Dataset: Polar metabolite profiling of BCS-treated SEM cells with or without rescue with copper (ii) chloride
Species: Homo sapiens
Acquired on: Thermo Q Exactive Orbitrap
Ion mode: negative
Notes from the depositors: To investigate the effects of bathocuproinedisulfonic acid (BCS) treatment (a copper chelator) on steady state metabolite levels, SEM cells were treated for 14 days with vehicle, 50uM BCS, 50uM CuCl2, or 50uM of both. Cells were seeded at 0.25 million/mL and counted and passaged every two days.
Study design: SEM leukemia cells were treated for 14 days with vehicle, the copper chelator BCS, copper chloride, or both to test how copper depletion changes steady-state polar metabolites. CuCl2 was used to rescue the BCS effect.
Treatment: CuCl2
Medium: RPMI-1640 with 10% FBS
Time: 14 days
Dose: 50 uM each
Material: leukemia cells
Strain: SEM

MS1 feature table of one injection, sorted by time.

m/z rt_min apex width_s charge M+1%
369.074 2.21 1.1e5 7 - -
312.055 2.23 1.8e6 9 - -
297.062 2.23 9.8e5 7 1 15
295.898 2.23 8.1e5 9 1 10
413.064 2.23 6.3e5 6 1 19
448.307 2.23 5.8e5 8 1 27
335.223 2.23 4.7e5 12 - -
366.063 2.23 3.1e5 6 - -
304.040 2.23 2.3e5 6 - -
572.224 2.23 1.7e5 11 - -
177.056 2.23 3.9e5 12 - -
260.050 2.23 2.6e5 9 - -
268.065 2.23 2.5e5 9 - -
201.981 2.23 2.5e5 10 - -
251.997 2.23 2.2e5 7 - -
265.029 2.23 2.1e5 7 - -
322.073 2.23 2.1e5 9 1 31
260.493 2.23 1.4e5 7 - -
145.087 2.26 6.1e5 9 - -
199.077 2.26 3.1e5 12 - -
391.140 2.26 3.0e5 7 1 27
198.954 2.26 1.9e5 10 - -
285.052 2.26 1.8e5 7 - -
150.002 2.26 1.6e5 16 - -
345.099 2.26 1.6e5 12 - -
145.124 2.26 1.5e5 24 - -
235.061 2.26 1.4e5 9 - -
332.195 2.26 1.4e5 21 - -
330.012 2.26 1.2e5 6 - -
170.028 2.26 1.1e5 7 - -
551.940 2.26 1.1e5 12 - -
345.135 2.28 1.6e5 10 - -
376.050 2.28 1.3e5 6 - -
171.103 2.28 1.6e6 16 - -
149.024 2.28 1.2e6 9 - -
375.146 2.28 1.2e6 10 1 23
175.098 2.28 1.0e6 7 - -
228.161 2.28 6.6e5 6 1 13
207.012 2.28 5.2e5 7 - -
230.986 2.28 4.6e5 82 - -
193.014 2.28 4.4e5 9 - -
182.989 2.28 4.1e5 31 - -
449.049 2.28 3.4e5 6 1 16
368.002 2.28 3.2e5 6 - -
181.087 2.28 3.2e5 10 - -
127.076 2.28 2.6e5 15 - -
343.213 2.28 2.6e5 15 - -
194.039 2.28 2.1e5 7 - -
335.114 2.28 1.7e5 6 - -
185.028 2.28 1.6e5 6 - -
211.025 2.28 1.5e5 9 - -
147.045 2.28 1.1e5 6 - -
244.029 2.28 1.1e5 10 - -
123.009 2.28 1.0e5 7 - -
515.192 2.30 8.0e5 5 1 22
318.986 2.30 3.6e5 5 - -
285.126 2.30 2.2e5 4 - -
513.994 2.30 1.1e5 7 - -
197.013 2.31 1.7e6 6 - -
561.971 2.31 8.8e5 6 1 21
350.046 2.31 5.0e5 4 1 16
112.985 2.31 4.9e5 37 - -
295.046 2.31 4.9e5 6 1 13
235.036 2.31 4.8e5 4 - -
163.077 2.31 4.7e5 19 - -
182.046 2.31 4.5e5 9 - -
191.046 2.31 3.0e5 6 - -
150.020 2.31 2.9e5 6 - -
317.104 2.31 2.9e5 7 1 20
272.067 2.31 2.4e5 4 - -
217.042 2.31 1.9e5 6 - -
431.229 2.31 1.7e5 6 - -
425.082 2.31 1.6e5 4 - -
111.045 2.31 1.5e5 12 - -
181.051 2.31 1.4e5 7 - -
215.093 2.31 1.4e5 21 - -
196.025 2.31 1.2e5 12 - -
154.087 2.31 1.2e5 13 - -
447.033 2.31 1.1e5 6 - -
187.134 2.31 1.1e5 7 - -
287.093 2.31 1.1e5 3 - -
287.129 2.31 1.0e5 4 - -
324.055 2.33 4.6e5 5 1 35
270.044 2.33 2.9e5 6 - -
527.034 2.33 1.8e5 4 - -
348.067 2.33 1.8e5 5 - -
336.996 2.33 1.6e5 10 - -
381.092 2.33 1.3e5 4 - -
398.230 2.33 1.3e5 6 - -
345.229 2.33 1.1e5 6 - -
359.208 2.33 1.1e5 7 - -
581.925 2.33 1.1e5 6 - -
257.981 2.33 1.7e6 3 - -
334.051 2.33 1.0e6 4 1 15
319.119 2.33 9.2e5 5 1 23
152.035 2.33 8.8e5 9 - -
128.993 2.33 8.6e5 6 - -
157.087 2.33 8.2e5 12 - -
529.997 2.33 7.3e5 4 1 19
396.961 2.33 6.9e5 3 1 13
183.103 2.33 6.2e5 7 - -
443.038 2.33 5.3e5 4 1 26
291.160 2.33 5.2e5 6 1 20
271.098 2.33 4.6e5 5 1 9
169.087 2.33 4.6e5 9 - -
365.198 2.33 4.1e5 4 - -
187.098 2.33 3.7e5 22 - -
421.018 2.33 3.4e5 4 - -
219.024 2.33 3.2e5 9 - -
211.098 2.33 2.8e5 21 - -
232.024 2.33 2.6e5 5 - -
263.013 2.33 2.6e5 3 - -
609.118 2.33 2.5e5 3 - -
461.041 2.33 2.5e5 6 - -
149.061 2.33 2.5e5 9 - -
259.985 2.33 2.4e5 4 - -
551.055 2.33 2.3e5 4 - -
253.047 2.33 2.3e5 3 - -
254.698 2.33 2.2e5 3 - -
163.051 2.33 2.2e5 9 - -
325.202 2.33 2.1e5 3 - -
471.992 2.33 2.1e5 3 - -
167.017 2.33 2.1e5 6 - -
367.213 2.33 2.1e5 6 - -
362.994 2.33 2.0e5 13 - -
125.097 2.33 1.7e5 9 - -
173.082 2.33 1.6e5 47 - -
399.049 2.33 1.6e5 4 - -
122.025 2.33 1.6e5 33 - -
243.124 2.33 1.6e5 7 - -
351.003 2.33 1.6e5 3 1 19
225.077 2.33 1.5e5 23 - -
236.093 2.33 1.5e5 3 - -
545.974 2.33 1.5e5 5 - -
336.977 2.33 1.5e5 3 - -
541.171 2.33 1.4e5 6 - -
163.062 2.33 1.4e5 78 - -
302.991 2.33 1.4e5 4 - -
385.035 2.33 1.4e5 4 - -
227.093 2.33 1.4e5 7 - -
113.061 2.33 1.3e5 49 - -
265.072 2.33 1.3e5 8 - -
227.501 2.33 1.3e5 4 - -
317.161 2.33 1.2e5 4 - -
256.155 2.33 1.2e5 4 - -
396.033 2.33 1.2e5 4 - -
491.106 2.33 1.1e5 3 - -
417.213 2.33 1.1e5 3 - -
253.072 2.33 1.0e5 6 - -
259.155 2.33 1.0e5 4 - -
298.039 2.33 1.0e5 5 - -
475.111 2.35 7.9e5 3 1 23
261.135 2.35 5.0e5 3 - -
549.968 2.35 3.4e5 4 - -
392.056 2.35 2.3e5 7 - -
661.057 2.35 1.7e5 6 - -
434.997 2.35 1.6e5 5 1 14
259.034 2.35 1.6e5 5 - -
497.093 2.35 1.5e5 3 - -
373.992 2.35 1.5e5 4 - -
526.165 2.35 1.5e5 3 - -
531.975 2.35 1.4e5 5 - -
149.036 2.36 1.8e6 6 - -
490.881 2.36 9.2e5 4 1 16
367.031 2.36 6.1e5 13 - -
125.061 2.36 4.2e5 21 - -
143.071 2.36 3.8e5 87 - -
185.082 2.36 3.5e5 43 - -
150.043 2.36 3.4e5 6 - -
131.071 2.36 2.4e5 38 - -
435.033 2.36 2.3e5 6 - -
171.066 2.36 1.9e5 89 - -
419.003 2.36 1.5e5 6 - -
419.063 2.36 1.5e5 6 - -
466.986 2.36 1.3e5 5 - -
306.968 2.36 1.3e5 4 - -
438.972 2.36 1.2e5 4 - -
347.018 2.36 1.2e5 6 - -
452.970 2.36 1.2e5 6 - -
229.023 2.36 1.1e5 6 - -
325.166 2.37 3.0e5 5 1 18
429.023 2.37 2.2e5 6 1 21
327.073 2.37 1.2e5 10 - -
199.009 2.38 1.7e5 9 - -
184.992 2.38 1.7e5 12 - -
269.067 2.38 1.3e5 21 - -
307.046 2.41 8.7e5 16 - -
217.977 2.41 5.9e5 9 - -
248.973 2.41 3.9e5 69 - -
135.971 2.41 2.7e5 48 - -
187.061 2.41 1.5e5 50 - -
213.964 2.41 1.3e5 10 - -
368.035 2.41 1.1e5 14 - -
93.034 2.43 7.9e5 15 - -
116.907 2.45 5.7e5 15 - -
194.906 2.45 2.9e5 48 - -
151.040 2.48 1.5e6 18 - -
118.904 2.48 6.3e5 13 - -
172.991 2.48 5.4e5 12 - -
120.901 2.48 2.0e5 13 - -
160.897 2.48 1.4e5 12 - -
239.140 2.48 1.3e5 51 - -
308.049 2.48 1.2e5 16 - -
162.894 2.48 1.2e5 10 - -
195.066 2.51 5.8e5 15 1 11
136.017 2.51 3.7e5 14 - -
417.047 2.51 3.4e5 18 1 24
137.024 2.51 2.5e5 25 - -
161.025 2.53 1.6e5 17 - -
171.012 2.53 1.5e5 18 - -
152.043 2.53 1.2e5 14 - -
381.981 2.56 7.2e5 15 1 15
102.002 2.56 1.5e5 9 - -
237.041 2.58 3.4e5 15 - -
149.001 2.58 2.2e5 12 - -
169.014 2.58 1.9e5 25 - -
168.013 2.61 3.3e5 50 - -
180.005 2.61 2.5e5 14 - -
210.023 2.63 3.6e5 20 - -
123.045 2.63 2.6e5 24 - -
151.999 2.63 1.9e5 15 - -
93.001 2.63 1.2e5 39 - -
254.013 2.63 1.2e5 11 - -
239.020 2.65 6.9e5 15 1 11
225.041 2.66 6.3e5 18 1 12
165.056 2.66 3.4e5 17 - -
299.041 2.66 3.3e5 14 1 16
74.991 2.66 2.6e5 20 - -
92.022 2.66 2.2e5 36 - -
181.051 2.66 1.9e5 15 - -
139.007 2.66 1.5e5 17 - -
154.999 2.68 1.2e6 15 1 7
398.970 2.68 2.1e5 21 1 18
160.041 2.68 1.6e5 9 - -
276.932 2.68 1.6e5 47 - -
158.127 2.68 1.5e5 64 - -
321.026 2.68 1.2e5 16 - -
153.019 2.68 1.1e5 24 - -
116.928 2.71 3.3e5 87 - -
217.035 2.71 2.4e5 17 - -
221.946 2.71 1.6e5 9 - -
83.014 2.73 1.3e6 11 - -
310.003 2.73 1.1e5 13 - -
170.009 2.73 1.1e5 6 - -
371.066 2.75 1.4e5 92 - -
305.031 2.76 2.0e6 16 1 18
241.035 2.76 7.0e5 20 1 14
364.061 2.76 4.5e5 27 - -
261.040 2.76 2.7e5 17 - -
109.029 2.76 2.4e5 11 - -
98.025 2.76 1.8e5 39 - -
85.029 2.76 1.7e5 76 - -
233.972 2.76 1.3e5 9 - -
335.041 2.78 3.5e5 21 1 19
126.012 2.78 2.0e6 15 1 8
192.067 2.78 9.9e5 38 1 12
194.046 2.78 3.1e5 18 - -
549.969 2.78 3.0e5 18 1 25
389.986 2.78 1.9e5 18 1 11
284.024 2.78 1.8e5 16 - -
234.983 2.78 1.7e5 10 - -
306.968 2.78 1.3e5 23 - -
207.030 2.78 1.1e5 41 - -
101.061 2.81 1.0e6 35 - -
233.991 2.81 2.6e5 10 - -
108.996 2.81 1.9e5 72 - -
262.940 2.81 1.6e5 15 - -
257.067 2.81 1.1e5 21 - -
153.979 2.81 1.0e5 21 - -
297.062 2.83 2.8e5 23 1 14
413.942 2.83 2.7e5 19 1 17
429.023 2.83 2.0e5 14 - -
490.881 2.83 1.1e6 42 1 17
209.009 2.83 4.4e5 15 - -
126.905 2.83 1.8e5 17 - -
223.028 2.83 1.5e5 18 - -
374.046 2.83 1.2e5 11 - -
148.041 2.83 1.2e5 18 - -
225.052 2.83 1.1e5 17 - -
241.119 2.83 1.1e5 12 - -
252.486 2.83 1.1e5 14 - -
209.057 2.86 4.4e5 33 - -
96.977 2.86 2.0e5 84 - -
186.023 2.86 1.5e5 17 - -
157.051 2.86 1.4e5 72 - -
247.046 2.86 1.3e5 12 - -
407.002 2.88 1.2e6 28 1 20
222.982 2.88 1.1e6 48 - -
149.024 2.88 6.2e5 14 - -
132.012 2.88 4.9e5 9 - -
167.035 2.88 3.3e5 18 - -
197.009 2.88 3.1e5 26 - -
147.020 2.88 3.0e5 61 - -
435.014 2.88 2.8e5 9 1 20
137.036 2.88 2.7e5 44 - -
109.041 2.88 2.3e5 12 - -
153.067 2.88 2.2e5 27 - -
139.040 2.88 1.3e5 31 - -
185.009 2.88 1.2e5 15 - -
549.950 2.90 4.1e5 25 1 26
263.056 2.90 1.9e5 11 - -
339.036 2.90 1.6e5 11 - -
190.054 2.91 7.3e5 17 - -
102.002 2.91 5.3e5 9 - -
211.072 2.91 4.4e5 12 1 20
178.051 2.91 3.6e5 20 - -
123.056 2.91 3.0e5 29 - -
192.013 2.91 1.8e5 30 - -
181.062 2.91 1.7e5 18 - -
164.072 2.91 1.1e5 18 - -
228.023 2.93 3.5e5 13 1 18
195.041 2.93 3.3e5 15 - -
182.046 2.93 2.6e5 26 - -
169.026 2.93 2.4e5 12 - -
113.024 2.93 2.0e5 12 - -
352.991 2.93 1.7e5 15 1 10
409.151 2.93 1.6e5 9 1 13
394.976 2.93 1.6e5 8 - -
105.019 2.93 1.4e5 21 - -
125.024 2.93 1.3e5 48 - -
149.036 2.93 1.2e5 12 - -
350.046 2.93 1.1e5 12 - -
353.049 2.95 1.2e6 11 1 20
442.932 2.95 1.8e5 25 - -
339.030 2.95 1.5e5 12 - -
165.019 2.96 1.3e6 22 1 8
415.007 2.96 5.9e5 8 1 14
120.999 2.96 5.1e5 63 - -
100.040 2.96 3.7e5 11 - -
366.970 2.96 3.7e5 31 - -
446.971 2.96 3.6e5 45 - -
180.989 2.96 3.2e5 87 - -
280.983 2.96 3.0e5 98 - -
255.051 2.96 2.7e5 23 - -
141.019 2.96 2.2e5 25 - -
371.017 2.96 1.7e5 11 1 14
127.040 2.96 1.7e5 37 - -
166.016 2.96 1.6e5 78 - -
116.035 2.96 1.5e5 12 - -
181.026 2.96 1.4e5 27 - -
166.051 2.96 1.3e5 20 - -
204.034 2.96 1.3e5 20 - -
229.035 2.96 1.1e5 19 - -
179.046 2.96 1.1e5 45 - -
186.114 2.98 1.4e5 15 - -
113.036 2.98 1.4e5 11 - -
87.009 3.01 3.2e5 15 - -
133.087 3.01 1.4e5 27 - -
257.925 3.03 1.0e5 48 - -
172.958 3.03 3.6e5 58 - -
183.012 3.03 3.0e5 63 - -
153.007 3.06 1.4e5 6 - -
396.947 3.06 1.1e5 11 - -
111.005 3.08 3.2e5 6 - -
269.030 3.08 1.1e5 36 - -
145.123 3.08 1.0e5 29 - -
113.061 3.08 1.0e5 6 - -
197.020 3.11 3.9e5 18 - -
258.921 3.11 3.5e5 51 - -
111.012 3.11 2.3e5 12 - -
233.046 3.11 1.9e5 12 - -
153.992 3.11 1.3e5 12 - -
110.976 3.11 1.2e5 9 - -
166.054 3.13 1.7e6 68 - -
198.954 3.13 3.1e5 55 - -
149.997 3.13 2.4e5 64 - -
154.947 3.13 1.6e5 51 - -
298.914 3.13 1.5e5 41 - -
198.041 3.13 1.4e5 16 - -
399.942 3.13 1.2e5 10 - -
544.966 3.13 1.2e5 63 - -
355.068 3.13 1.2e5 21 - -
309.062 3.15 3.4e5 14 - -
211.061 3.16 5.7e5 12 - -
179.995 3.16 3.9e5 74 - -
313.057 3.16 2.8e5 29 - -
200.002 3.16 2.7e5 55 - -
150.002 3.16 2.7e5 58 - -
243.051 3.16 2.3e5 19 - -
161.989 3.16 1.7e5 57 - -
428.012 3.16 1.6e5 20 - -
220.936 3.16 1.6e5 13 - -
159.066 3.16 1.5e5 69 - -
183.066 3.16 1.5e5 13 - -
285.025 3.16 1.3e5 15 - -
522.853 3.16 1.2e5 26 - -
283.046 3.16 1.1e5 46 - -
223.985 3.16 1.0e5 26 - -
126.968 3.18 1.4e6 9 - -
397.947 3.18 8.4e5 14 - -
259.046 3.18 3.8e5 19 1 14
480.891 3.18 3.1e5 22 - -
199.025 3.18 2.1e5 22 - -
126.020 3.18 1.7e5 16 - -
348.978 3.18 1.4e5 25 2 60
185.046 3.18 1.4e5 45 - -
447.014 3.18 1.4e5 7 - -
181.014 3.18 1.1e5 19 - -
409.976 3.18 1.0e5 9 - -
170.046 3.21 4.5e5 10 - -
